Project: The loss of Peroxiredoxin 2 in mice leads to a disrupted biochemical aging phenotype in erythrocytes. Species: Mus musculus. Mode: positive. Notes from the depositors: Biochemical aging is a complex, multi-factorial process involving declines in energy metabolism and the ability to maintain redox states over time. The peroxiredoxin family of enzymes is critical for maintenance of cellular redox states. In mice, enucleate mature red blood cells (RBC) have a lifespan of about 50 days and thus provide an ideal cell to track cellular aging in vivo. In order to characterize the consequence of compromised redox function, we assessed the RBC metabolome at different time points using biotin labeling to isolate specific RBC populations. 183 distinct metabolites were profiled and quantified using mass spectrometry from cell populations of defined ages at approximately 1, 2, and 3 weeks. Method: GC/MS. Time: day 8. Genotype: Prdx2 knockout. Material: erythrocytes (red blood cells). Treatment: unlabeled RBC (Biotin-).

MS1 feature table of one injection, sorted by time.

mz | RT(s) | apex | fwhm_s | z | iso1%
339.2 | 993 | 7.4e4 | 5 | - | -
121.0 | 993 | 6.8e4 | 2 | - | -
162.7 | 993 | 6.3e4 | 3 | - | -
250.1 | 993 | 1.2e5 | 1 | - | -
78.0 | 993 | 7.2e4 | 1 | - | -
164.9 | 993 | 7.0e4 | 1 | - | -
340.5 | 994 | 1.1e5 | 2 | - | -
251.1 | 994 | 7.9e4 | 6 | - | -
219.2 | 995 | 8.0e4 | 3 | - | -
266.2 | 995 | 7.1e4 | 4 | - | -
399.1 | 995 | 6.8e4 | 2 | - | -
115.1 | 995 | 7.4e4 | 1 | - | -
328.6 | 995 | 7.1e4 | 1 | - | -
206.2 | 995 | 3.0e5 | 5 | - | -
178.2 | 995 | 6.5e4 | 2 | - | -
132.3 | 996 | 1.2e5 | 3 | - | -
96.5 | 996 | 1.1e5 | 2 | - | -
203.0 | 996 | 7.3e4 | 2 | - | -
194.1 | 996 | 6.8e4 | 5 | - | -
249.1 | 996 | 1.1e5 | 2 | - | -
431.1 | 996 | 6.5e4 | 3 | - | -
339.1 | 997 | 9.0e4 | 4 | - | -
266.6 | 997 | 8.9e4 | 1 | - | -
117.1 | 997 | 8.6e4 | 3 | - | -
134.1 | 997 | 8.4e4 | 2 | - | -
279.1 | 997 | 8.1e4 | 2 | - | -
340.0 | 997 | 7.9e4 | 2 | - | -
430.1 | 997 | 1.0e5 | 2 | - | -
190.2 | 997 | 8.2e4 | 5 | - | -
145.2 | 997 | 6.3e4 | 7 | - | -
203.3 | 998 | 9.3e4 | 2 | - | -
144.8 | 998 | 7.3e4 | 1 | - | -
415.5 | 998 | 9.3e4 | 1 | - | -
132.8 | 998 | 1.7e5 | 2 | - | -
205.2 | 999 | 1.6e5 | 3 | - | -
354.8 | 999 | 9.1e4 | 2 | - | -
96.9 | 999 | 7.3e4 | 3 | - | -
149.1 | 999 | 1.1e5 | 7 | - | -
280.0 | 999 | 1.0e5 | 2 | - | -
205.9 | 999 | 2.2e5 | 6 | - | -
